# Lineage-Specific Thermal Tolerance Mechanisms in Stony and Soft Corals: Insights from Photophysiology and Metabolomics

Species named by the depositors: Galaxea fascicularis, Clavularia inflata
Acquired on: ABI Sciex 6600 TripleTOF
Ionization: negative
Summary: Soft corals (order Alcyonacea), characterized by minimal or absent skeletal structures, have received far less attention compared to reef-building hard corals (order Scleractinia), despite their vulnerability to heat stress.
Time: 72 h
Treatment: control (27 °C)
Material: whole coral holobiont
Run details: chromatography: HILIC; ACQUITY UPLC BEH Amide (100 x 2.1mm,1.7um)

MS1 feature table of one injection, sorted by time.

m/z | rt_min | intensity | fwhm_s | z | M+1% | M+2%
85.006 | 9.32 | 8.6e5 | 3 | - | - | -
116.929 | 9.33 | 8.0e6 | 8 | - | - | -
99.020 | 9.33 | 7.9e6 | 3 | - | - | -
79.030 | 9.33 | 1.5e6 | 7 | - | - | -
87.020 | 9.34 | 3.2e6 | 4 | - | - | -
96.970 | 9.34 | 1.4e6 | 32 | - | - | -
98.025 | 9.35 | 2.0e6 | 7 | - | - | -
91.030 | 9.38 | 2.9e6 | 6 | - | - | -
115.051 | 9.38 | 2.4e6 | 24 | - | - | -
100.004 | 9.39 | 2.1e6 | 4 | - | - | -
82.030 | 9.42 | 2.2e6 | 15 | - | - | -
124.052 | 9.42 | 1.5e6 | 15 | - | - | -
109.041 | 9.42 | 1.2e6 | 5 | - | - | -
87.020 | 9.43 | 3.4e6 | 5 | - | - | -
83.025 | 9.44 | 1.4e7 | 4 | - | - | -
109.041 | 9.44 | 1.4e6 | 5 | - | - | -
91.030 | 9.47 | 3.1e6 | 7 | - | - | -
100.004 | 9.47 | 1.9e6 | 5 | - | - | -
86.025 | 9.47 | 9.4e5 | 5 | - | - | -
122.036 | 9.47 | 8.8e5 | 8 | - | - | -
113.036 | 9.48 | 1.6e6 | 11 | - | - | -
114.020 | 9.48 | 1.6e6 | 13 | - | - | -
82.041 | 9.52 | 5.0e6 | 10 | - | - | -
98.025 | 9.52 | 2.1e6 | 5 | - | - | -
99.020 | 9.53 | 7.5e6 | 3 | - | - | -
79.030 | 9.53 | 1.4e6 | 3 | - | - | -
87.020 | 9.54 | 3.3e6 | 7 | - | - | -
122.036 | 9.54 | 8.9e5 | 4 | - | - | -
141.017 | 9.55 | 4.6e6 | 3 | - | - | -
108.020 | 9.55 | 1.6e6 | 18 | - | - | -
99.020 | 9.58 | 7.8e6 | 7 | - | - | -
112.015 | 9.58 | 2.7e6 | 13 | - | - | -
91.030 | 9.59 | 3.2e6 | 10 | - | - | -
78.959 | 9.59 | 9.2e5 | 17 | - | - | -
98.025 | 9.61 | 2.2e6 | 9 | - | - | -
114.020 | 9.61 | 1.5e6 | 10 | - | - | -
82.041 | 9.62 | 4.9e6 | 4 | - | - | -
100.004 | 9.63 | 2.0e6 | 9 | - | - | -
122.036 | 9.64 | 8.5e5 | 6 | - | - | -
116.929 | 9.65 | 9.2e6 | 17 | - | - | -
108.020 | 9.65 | 1.9e6 | 5 | - | - | -
75.009 | 9.67 | 2.4e6 | 5 | 1 | 4 | -
82.041 | 9.68 | 4.8e6 | 5 | - | - | -
203.023 | 9.68 | 4.1e6 | 162 | - | - | -
184.938 | 9.68 | 1.1e6 | 60 | - | - | -
135.945 | 9.69 | 2.2e6 | 67 | - | - | -
187.010 | 9.69 | 6.4e5 | 174 | - | - | -
202.026 | 9.70 | 3.3e6 | 176 | - | - | -
113.036 | 9.70 | 1.6e6 | 10 | - | - | -
100.004 | 9.71 | 2.2e6 | 7 | - | - | -
114.020 | 9.71 | 1.6e6 | 5 | - | - | -
89.024 | 9.71 | 8.6e5 | 118 | - | - | -
124.052 | 9.72 | 1.5e6 | 9 | - | - | -
137.941 | 9.72 | 8.7e5 | 62 | - | - | -
258.927 | 9.74 | 6.9e5 | 66 | - | - | -
75.009 | 9.75 | 2.4e6 | 13 | - | - | -
99.020 | 9.78 | 8.1e6 | 9 | - | - | -
82.030 | 9.80 | 2.1e6 | 5 | - | - | -
114.020 | 9.80 | 1.5e6 | 16 | - | - | -
122.036 | 9.80 | 9.7e5 | 10 | - | - | -
164.035 | 9.82 | 1.0e6 | 102 | - | - | -
227.006 | 9.82 | 7.3e5 | 52 | - | - | -
173.958 | 9.83 | 3.9e6 | 13 | - | - | -
124.052 | 9.83 | 1.7e6 | 7 | - | - | -
156.944 | 9.83 | 1.4e6 | 13 | - | - | -
234.922 | 9.83 | 1.1e6 | 13 | - | - | -
91.030 | 9.84 | 4.5e6 | 11 | - | - | -
113.036 | 9.84 | 1.8e6 | 7 | - | - | -
233.924 | 9.84 | 1.6e6 | 13 | - | - | -
370.869 | 9.84 | 9.1e5 | 11 | 1 | 30 | 20
232.925 | 9.85 | 1.1e7 | 13 | - | - | -
292.892 | 9.85 | 4.3e6 | 12 | - | - | -
166.984 | 9.85 | 3.9e6 | 15 | - | - | -
82.030 | 9.85 | 2.7e6 | 4 | - | - | -
109.041 | 9.85 | 2.1e6 | 10 | - | - | -
155.947 | 9.85 | 2.0e6 | 15 | - | - | -
310.902 | 9.85 | 1.2e6 | 12 | 1 | 22 | 15
244.961 | 9.85 | 1.0e6 | 11 | - | - | -
293.891 | 9.85 | 9.4e5 | 12 | - | - | -
304.928 | 9.85 | 9.3e5 | 11 | - | - | -
286.911 | 9.85 | 7.3e5 | 12 | - | - | -
115.051 | 9.86 | 2.9e6 | 10 | - | - | -
174.962 | 9.88 | 7.0e5 | 13 | - | - | -
196.994 | 9.89 | 3.2e6 | 14 | - | - | -
128.968 | 9.89 | 1.7e6 | 7 | - | - | -
178.984 | 9.89 | 6.7e5 | 15 | - | - | -
99.020 | 9.90 | 8.6e6 | 6 | - | - | -
94.981 | 9.90 | 2.1e6 | 63 | - | - | -
95.025 | 9.90 | 1.8e6 | 111 | - | - | -
256.961 | 9.90 | 9.1e5 | 16 | - | - | -
126.971 | 9.91 | 6.0e6 | 7 | - | - | -
122.036 | 9.91 | 1.4e6 | 6 | - | - | -
208.935 | 9.91 | 1.4e6 | 15 | - | - | -
73.041 | 9.91 | 1.0e6 | 82 | - | - | -
98.025 | 9.92 | 2.8e6 | 8 | - | - | -
115.051 | 9.93 | 3.0e6 | 3 | 1 | 7 | -
74.025 | 9.93 | 1.3e6 | 17 | - | - | -
93.029 | 9.93 | 1.1e6 | 55 | - | - | -
82.041 | 9.94 | 5.2e6 | 7 | - | - | -
93.009 | 9.95 | 4.2e6 | 3 | - | - | -
98.025 | 9.95 | 3.0e6 | 7 | - | - | -
116.025 | 9.95 | 2.3e6 | 7 | - | - | -
86.000 | 9.95 | 2.3e6 | 6 | - | - | -
254.961 | 9.95 | 7.3e5 | 18 | - | - | -
89.015 | 9.96 | 1.4e6 | 8 | - | - | -
118.041 | 9.96 | 1.2e6 | 10 | - | - | -
246.981 | 9.96 | 7.2e5 | 13 | - | - | -
126.971 | 9.98 | 6.7e6 | 4 | - | - | -
115.051 | 9.98 | 3.0e6 | 4 | - | - | -
83.025 | 10.01 | 1.3e7 | 5 | - | - | -
99.020 | 10.01 | 8.3e6 | 10 | - | - | -
113.036 | 10.01 | 1.9e6 | 10 | - | - | -
105.046 | 10.01 | 1.9e6 | 10 | - | - | -
106.041 | 10.02 | 7.0e6 | 15 | - | - | -
86.025 | 10.02 | 2.0e6 | 15 | - | - | -
79.030 | 10.05 | 7.6e6 | 11 | - | - | -
109.041 | 10.06 | 2.5e6 | 5 | - | - | -
95.025 | 10.06 | 2.4e6 | 7 | - | - | -
82.041 | 10.08 | 5.4e6 | 7 | - | - | -
86.000 | 10.08 | 3.4e6 | 10 | - | - | -
98.025 | 10.09 | 3.0e6 | 3 | - | - | -
115.051 | 10.09 | 2.9e6 | 10 | - | - | -
105.046 | 10.10 | 2.5e6 | 5 | - | - | -
109.041 | 10.11 | 2.4e6 | 3 | - | - | -
98.025 | 10.12 | 3.1e6 | 5 | - | - | -
106.041 | 10.13 | 9.5e6 | 7 | - | - | -
303.233 | 10.13 | 7.4e6 | 4 | 1 | 24 | -
82.030 | 10.13 | 3.9e6 | 16 | - | - | -
405.278 | 10.13 | 3.2e6 | 4 | 1 | 23 | -
412.249 | 10.13 | 2.7e6 | 4 | 1 | 29 | -
403.262 | 10.13 | 1.2e6 | 4 | 1 | 35 | -
327.233 | 10.13 | 1.1e6 | 4 | - | - | -
126.971 | 10.14 | 9.2e6 | 10 | - | - | -
79.030 | 10.14 | 8.9e6 | 5 | - | - | -
93.009 | 10.14 | 7.0e6 | 7 | - | - | -
112.015 | 10.14 | 3.8e6 | 44 | - | - | -
486.250 | 10.14 | 2.8e6 | 5 | 1 | 26 | -
255.233 | 10.14 | 2.4e6 | 9 | 1 | 21 | -
279.233 | 10.14 | 2.0e6 | 4 | 1 | 24 | -
470.255 | 10.14 | 1.9e6 | 4 | 1 | 31 | -
281.249 | 10.14 | 1.8e6 | 4 | 1 | 22 | -
301.217 | 10.14 | 1.8e6 | 4 | 1 | 24 | -
286.181 | 10.14 | 1.3e6 | 4 | - | - | -
528.261 | 10.14 | 1.2e6 | 4 | 1 | 36 | -
283.264 | 10.14 | 1.1e6 | 9 | 1 | 18 | -
601.361 | 10.14 | 1.1e6 | 4 | 1 | 48 | -
277.217 | 10.14 | 9.7e5 | 4 | - | - | -
275.202 | 10.14 | 8.4e5 | 4 | - | - | -
546.402 | 10.14 | 7.7e5 | 3 | 1 | 30 | -
156.067 | 10.14 | 7.6e5 | 5 | - | - | -
428.244 | 10.14 | 7.0e5 | 7 | - | - | -
86.000 | 10.16 | 3.2e6 | 27 | - | - | -
136.023 | 10.16 | 7.9e5 | 20 | - | - | -
124.052 | 10.18 | 1.9e6 | 14 | - | - | -
87.020 | 10.19 | 1.2e7 | 32 | 1 | 3 | -
336.899 | 10.19 | 1.5e6 | 16 | 1 | 26 | -
135.020 | 10.20 | 1.1e7 | 20 | - | - | -
95.025 | 10.20 | 2.5e6 | 8 | - | - | -
120.057 | 10.20 | 2.1e6 | 17 | - | - | -
86.025 | 10.20 | 2.1e6 | 23 | - | - | -
114.020 | 10.20 | 1.2e6 | 10 | - | - | -
79.030 | 10.22 | 9.8e6 | 15 | 1 | 6 | -
105.046 | 10.22 | 3.4e6 | 8 | - | - | -
109.041 | 10.22 | 2.8e6 | 6 | - | - | -
272.883 | 10.22 | 7.2e5 | 5 | - | - | -
106.041 | 10.23 | 1.2e7 | 12 | - | - | -
82.041 | 10.23 | 5.4e6 | 7 | - | - | -
96.057 | 10.23 | 1.7e6 | 70 | - | - | -
276.932 | 10.23 | 1.3e6 | 13 | - | - | -
115.030 | 10.23 | 1.0e6 | 38 | - | - | -
117.046 | 10.23 | 6.8e5 | 68 | - | - | -
82.030 | 10.24 | 4.2e6 | 23 | - | - | -
122.000 | 10.24 | 2.9e6 | 15 | - | - | -
93.009 | 10.25 | 1.0e7 | 11 | - | - | -
258.921 | 10.25 | 2.1e6 | 13 | - | - | -
339.927 | 10.25 | 7.3e5 | 9 | - | - | -
94.981 | 10.27 | 1.0e7 | 11 | - | - | -
81.046 | 10.27 | 8.5e5 | 25 | - | - | -
99.020 | 10.29 | 9.1e6 | 11 | - | - | -
103.015 | 10.29 | 4.3e6 | 16 | - | - | -
76.970 | 10.29 | 3.1e6 | 9 | - | - | -
74.025 | 10.32 | 1.2e6 | 14 | - | - | -
74.004 | 10.32 | 7.9e5 | 31 | - | - | -
109.004 | 10.33 | 5.1e6 | 15 | - | - | -
82.041 | 10.33 | 4.9e6 | 10 | - | - | -
121.004 | 10.35 | 3.1e6 | 10 | - | - | -
112.015 | 10.35 | 2.8e6 | 13 | - | - | -
135.945 | 10.42 | 9.6e6 | 8 | 1 | 5 | -
128.968 | 10.43 | 9.9e6 | 16 | - | - | -
254.031 | 10.43 | 7.5e5 | 48 | - | - | -
109.004 | 10.44 | 6.4e6 | 5 | - | - | -
377.804 | 10.44 | 1.1e6 | 29 | - | - | -
135.945 | 10.45 | 1.0e7 | 3 | - | - | -
82.041 | 10.45 | 4.3e6 | 7 | - | - | -
121.004 | 10.45 | 3.5e6 | 8 | 1 | 7 | -
106.041 | 10.46 | 1.1e7 | 9 | - | - | -
90.010 | 10.46 | 7.8e6 | 20 | - | - | -
122.000 | 10.46 | 6.9e6 | 5 | - | - | -
109.004 | 10.46 | 6.6e6 | 5 | - | - | -
103.015 | 10.46 | 6.6e6 | 21 | - | - | -
305.820 | 10.46 | 7.9e5 | 25 | - | - | -
139.938 | 10.46 | 7.8e5 | 26 | - | - | -
188.398 | 10.47 | 2.7e6 | 28 | 2 | 17 | -
137.941 | 10.51 | 4.2e6 | 29 | - | - | -
128.968 | 10.52 | 9.4e6 | 17 | - | - | -
304.812 | 10.52 | 1.2e6 | 28 | - | - | -
122.000 | 10.55 | 7.1e6 | 17 | - | - | -
121.004 | 10.55 | 3.5e6 | 7 | - | - | -
93.009 | 10.57 | 8.8e6 | 24 | - | - | -
184.000 | 10.57 | 9.3e5 | 25 | - | - | -
96.970 | 10.57 | 8.2e5 | 50 | - | - | -
106.041 | 10.58 | 1.1e7 | 9 | - | - | -
109.004 | 10.58 | 6.0e6 | 9 | - | - | -
82.030 | 10.58 | 2.9e6 | 5 | - | - | -
136.943 | 10.58 | 2.7e6 | 35 | - | - | -
79.030 | 10.60 | 8.0e6 | 16 | - | - | -
105.046 | 10.60 | 2.5e6 | 19 | - | - | -
82.041 | 10.63 | 4.7e6 | 8 | - | - | -
110.940 | 10.64 | 4.0e6 | 34 | - | - | -
87.020 | 10.66 | 7.6e6 | 11 | - | - | -
82.041 | 10.71 | 4.8e6 | 5 | - | - | -
99.020 | 10.72 | 8.4e6 | 9 | - | - | -
82.030 | 10.73 | 3.2e6 | 32 | - | - | -
106.041 | 10.74 | 1.1e7 | 9 | - | - | -
99.020 | 10.78 | 8.6e6 | 7 | - | - | -
122.000 | 10.80 | 5.3e6 | 5 | - | - | -
82.041 | 10.80 | 4.8e6 | 7 | - | - | -
94.981 | 10.85 | 8.1e6 | 21 | - | - | -
122.000 | 10.85 | 5.1e6 | 5 | - | - | -
99.020 | 10.86 | 8.3e6 | 5 | - | - | -
94.981 | 10.88 | 8.1e6 | 37 | - | - | -
93.009 | 10.89 | 6.9e6 | 29 | - | - | -
82.041 | 10.89 | 4.4e6 | 5 | - | - | -
99.020 | 10.96 | 8.4e6 | 13 | - | - | -
87.020 | 10.96 | 8.0e6 | 72 | 1 | 3 | -
79.030 | 10.96 | 6.2e6 | 76 | - | - | -
82.041 | 11.01 | 4.7e6 | 13 | - | - | -
106.041 | 11.02 | 1.1e7 | 19 | - | - | -
149.998 | 11.06 | 6.9e5 | 5 | - | - | -
103.015 | 11.13 | 7.8e6 | 14 | - | - | -
109.004 | 11.14 | 5.5e6 | 27 | - | - | -
122.000 | 11.17 | 6.3e6 | 3 | - | - | -
106.041 | 11.23 | 1.0e7 | 8 | - | - | -
103.015 | 11.23 | 8.0e6 | 5 | - | - | -
109.004 | 11.23 | 5.9e6 | 7 | - | - | -
82.030 | 11.27 | 2.9e6 | 39 | - | - | -
99.020 | 11.30 | 8.3e6 | 4 | - | - | -
82.041 | 11.34 | 3.9e6 | 19 | - | - | -
99.020 | 11.36 | 8.5e6 | 7 | - | - | -
122.000 | 11.37 | 6.5e6 | 15 | - | - | -
103.015 | 11.42 | 9.1e6 | 12 | - | - | -
103.015 | 11.48 | 8.9e6 | 3 | - | - | -
109.004 | 11.48 | 6.3e6 | 25 | - | - | -
90.010 | 11.50 | 7.2e6 | 56 | - | - | -
121.004 | 11.51 | 3.3e6 | 57 | - | - | -
103.015 | 11.62 | 1.0e7 | 10 | - | - | -
99.020 | 11.62 | 8.1e6 | 7 | - | - | -
122.000 | 11.66 | 7.1e6 | 15 | - | - | -
121.004 | 11.66 | 3.4e6 | 7 | - | - | -
103.015 | 11.67 | 9.8e6 | 9 | - | - | -
99.020 | 11.68 | 7.8e6 | 3 | - | - | -
90.010 | 11.75 | 8.8e6 | 17 | - | - | -
85.006 | 11.75 | 1.4e6 | 3 | - | - | -
99.020 | 11.79 | 8.3e6 | 7 | - | - | -
122.000 | 11.81 | 7.3e6 | 12 | - | - | -
122.000 | 11.93 | 7.0e6 | 6 | - | - | -
